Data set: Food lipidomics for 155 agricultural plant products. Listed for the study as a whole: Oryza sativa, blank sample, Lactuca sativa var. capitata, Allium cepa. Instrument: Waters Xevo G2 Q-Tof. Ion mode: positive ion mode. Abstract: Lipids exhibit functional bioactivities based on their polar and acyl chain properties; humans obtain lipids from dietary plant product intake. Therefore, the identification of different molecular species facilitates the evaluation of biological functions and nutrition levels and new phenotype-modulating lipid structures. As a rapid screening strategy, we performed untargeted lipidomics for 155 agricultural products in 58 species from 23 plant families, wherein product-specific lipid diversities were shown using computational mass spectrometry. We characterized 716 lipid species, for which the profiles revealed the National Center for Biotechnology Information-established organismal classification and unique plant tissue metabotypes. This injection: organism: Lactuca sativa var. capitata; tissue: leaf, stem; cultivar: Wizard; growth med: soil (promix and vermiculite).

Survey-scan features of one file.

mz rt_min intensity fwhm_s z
421.778 3.08 2.6e3 6 -
351.270 3.08 2.5e3 7 -
336.325 3.08 2.0e3 9 -
391.284 3.11 6.0e4 7 1
392.287 3.11 1.7e4 7 -
149.025 3.11 1.5e4 7 1
167.035 3.11 9.8e3 8 1
279.160 3.11 9.3e3 7 -
209.082 3.11 3.2e3 9 -
798.571 3.11 2.1e3 8 -
567.418 3.14 5.4e3 16 1
395.367 3.17 6.2e3 8 -
755.527 3.17 2.8e3 9 -
371.316 3.17 2.7e3 9 -
424.791 3.17 2.4e3 9 2
796.546 3.17 2.3e3 12 1
807.531 3.19 2.7e3 7 -
856.521 3.20 1.8e5 5 1
826.592 3.20 1.7e4 7 1
430.803 3.20 4.5e3 8 2
422.804 3.20 2.7e3 8 1
339.272 3.20 2.5e3 10 2
842.559 3.20 2.2e3 6 -
784.548 3.23 3.5e4 6 1
779.523 3.23 6.9e3 6 1
409.778 3.23 4.3e3 6 -
401.782 3.23 2.6e3 6 -
383.368 3.25 1.2e4 7 1
580.457 3.28 7.8e3 6 -
312.327 3.28 5.2e3 7 1
832.521 3.28 1.2e4 3 1
592.457 3.28 1.2e4 5 1
395.367 3.28 1.1e4 4 -
810.563 3.28 2.7e3 17 1
852.605 3.28 2.5e3 15 1
790.557 3.28 2.4e3 5 -
738.506 3.31 1.0e4 4 1
334.265 3.31 2.0e3 17 -
774.560 3.31 1.7e3 9 1
772.547 3.32 2.1e3 14 -
338.342 3.34 2.6e5 4 1
675.675 3.34 9.3e4 4 -
321.316 3.34 7.9e3 4 -
425.800 3.35 6.1e3 8 2
858.539 3.38 9.3e4 6 1
397.383 3.38 5.5e4 6 1
594.473 3.38 3.6e4 8 1
941.594 3.38 9.9e3 6 -
755.517 3.38 9.7e3 7 1
857.521 3.38 3.4e3 6 -
404.778 3.38 2.5e3 6 -
798.561 3.38 1.7e3 13 1
550.412 3.44 5.3e3 7 -
459.362 3.44 4.1e3 7 -
419.315 3.44 1.9e3 9 -
551.424 3.46 3.0e5 7 1
568.426 3.46 6.6e4 9 -
569.431 3.46 4.6e4 9 1
953.560 3.46 4.2e4 5 -
740.521 3.46 1.3e4 5 -
567.420 3.46 9.8e3 9 -
345.258 3.46 4.6e3 7 -
175.149 3.46 3.0e3 9 -
614.422 3.46 2.5e3 10 -
413.799 3.46 2.2e3 14 -
411.308 3.46 1.7e3 9 -
322.269 3.46 1.6e3 13 -
834.538 3.49 1.2e5 6 -
724.492 3.49 2.6e4 8 -
533.413 3.49 1.2e4 18 1
707.466 3.49 5.4e3 6 -
785.552 3.49 3.8e3 13 -
551.357 3.49 2.8e3 13 -
337.277 3.49 2.2e3 9 -
742.527 3.49 1.6e3 8 -
956.620 3.53 1.8e5 11 -
613.483 3.53 4.0e4 11 -
776.537 3.53 7.5e3 8 -
954.424 3.53 3.8e3 6 -
752.525 3.53 2.4e3 12 -
743.486 3.57 7.6e4 7 1
761.516 3.57 6.3e4 7 -
572.476 3.57 3.8e4 7 -
861.562 3.57 7.7e3 7 -
377.283 3.57 3.7e3 9 -
996.647 3.57 2.4e3 9 1
778.538 3.60 4.3e5 8 1
930.616 3.60 5.1e4 6 1
1524.038 3.60 1.3e4 6 1
1490.000 3.60 1.1e4 8 -
765.537 3.60 3.2e3 10 -
700.497 3.60 1.8e3 11 -
762.527 3.64 1.3e5 13 -
574.491 3.64 3.7e4 13 -
737.496 3.64 1.4e4 6 1
1487.016 3.64 8.8e3 6 -
729.523 3.64 7.1e3 8 -
1454.980 3.64 4.9e3 8 -
1489.018 3.64 4.3e3 10 -
790.553 3.64 4.2e3 17 1
1492.007 3.64 3.1e3 13 1
547.472 3.64 3.0e3 13 -
726.507 3.67 9.0e4 8 -
836.548 3.67 7.5e4 12 -
732.561 3.67 7.4e4 6 -
552.428 3.67 4.6e4 8 -
597.487 3.67 2.0e4 8 -
766.544 3.67 1.9e4 10 1
710.483 3.67 7.9e3 8 -
599.494 3.67 3.7e3 11 -
741.517 3.67 3.5e3 17 -
956.631 3.71 2.1e5 9 1
835.534 3.71 6.7e4 13 -
754.538 3.71 4.1e4 9 1
701.492 3.71 1.3e4 11 -
683.467 3.71 5.1e3 6 -
1463.022 3.74 2.3e3 9 -
1476.037 3.74 2.0e3 13 -
792.561 3.79 2.4e6 9 1
613.482 3.79 3.1e5 9 1
1568.096 3.79 1.8e5 11 -
795.572 3.79 6.5e4 9 -
335.259 3.79 2.8e4 9 1
595.473 3.79 1.9e4 11 1
833.587 3.79 1.6e4 11 -
776.540 3.79 1.6e4 7 1
1555.077 3.79 1.3e4 11 -
757.526 3.79 1.2e4 11 -
337.273 3.79 7.7e3 11 -
1461.014 3.79 1.6e3 11 1
780.553 3.82 5.1e5 9 1
764.542 3.82 6.9e4 9 1
575.502 3.82 6.3e4 15 1
747.516 3.82 4.6e4 9 1
739.510 3.82 4.6e4 11 -
702.505 3.82 4.0e4 8 1
1465.029 3.82 1.8e4 13 1
742.538 3.82 1.6e4 11 1
783.562 3.82 1.4e4 11 -
1477.038 3.82 1.2e4 9 1
1527.070 3.82 9.8e3 7 1
1504.056 3.82 7.9e3 13 -
686.479 3.82 4.0e3 13 1
1511.057 3.82 1.7e3 19 -
932.630 3.86 5.9e5 8 1
728.521 3.86 5.5e4 8 1
1491.045 3.86 2.3e4 8 1
730.534 3.86 2.3e4 8 1
549.488 3.86 2.1e4 6 1
599.504 3.86 1.3e4 13 -
1465.037 3.86 1.3e4 15 1
711.493 3.86 1.2e4 13 -
721.501 3.86 1.0e4 8 1
1449.009 3.86 4.5e3 11 -
1422.989 3.86 4.3e3 8 -
1439.027 3.86 2.7e3 11 -
1501.049 3.86 2.0e3 13 -
1432.012 3.86 1.7e3 15 -
958.646 3.89 1.2e5 6 1
716.567 3.89 8.4e4 13 -
768.560 3.89 7.9e4 6 -
807.572 3.89 2.3e3 11 -
1512.103 3.93 1.6e4 7 -
1441.027 3.93 7.9e3 13 -
814.609 3.93 2.9e3 13 -
808.559 3.93 2.3e3 15 -
551.430 3.93 2.1e3 15 -
334.266 3.93 1.7e3 11 -
756.552 3.96 1.0e6 9 1
794.576 3.96 4.8e5 7 1
714.505 3.96 1.1e5 7 1
615.498 3.96 7.1e4 7 -
1538.116 3.96 2.4e4 7 1
723.516 3.96 1.0e4 9 1
1533.101 3.96 9.6e3 7 -
1561.122 3.96 5.7e3 11 1
1505.073 3.96 5.0e3 13 1
597.489 3.96 4.9e3 7 -
1494.071 3.96 4.1e3 9 -
184.074 3.96 1.9e3 13 -
782.567 4.00 1.0e6 9 1
704.520 4.00 1.0e5 9 1
1469.058 4.00 5.1e4 13 1
577.517 4.00 3.6e4 7 1
744.552 4.00 3.1e4 9 1
687.494 4.00 2.4e4 9 1
1443.046 4.00 2.0e4 9 1
749.530 4.00 1.9e4 7 -
1522.081 4.00 1.5e4 9 -
1481.056 4.00 1.4e4 7 1
1496.067 4.00 1.3e4 9 1
1565.133 4.00 1.2e4 7 -
1427.013 4.00 1.1e4 7 1
1454.024 4.00 8.3e3 7 1
1517.067 4.00 7.9e3 15 -
1532.100 4.00 5.3e3 7 -
1489.048 4.00 5.0e3 13 1
1519.078 4.00 4.1e3 9 -
1464.034 4.00 3.2e3 7 -
1525.073 4.00 2.2e3 20 -
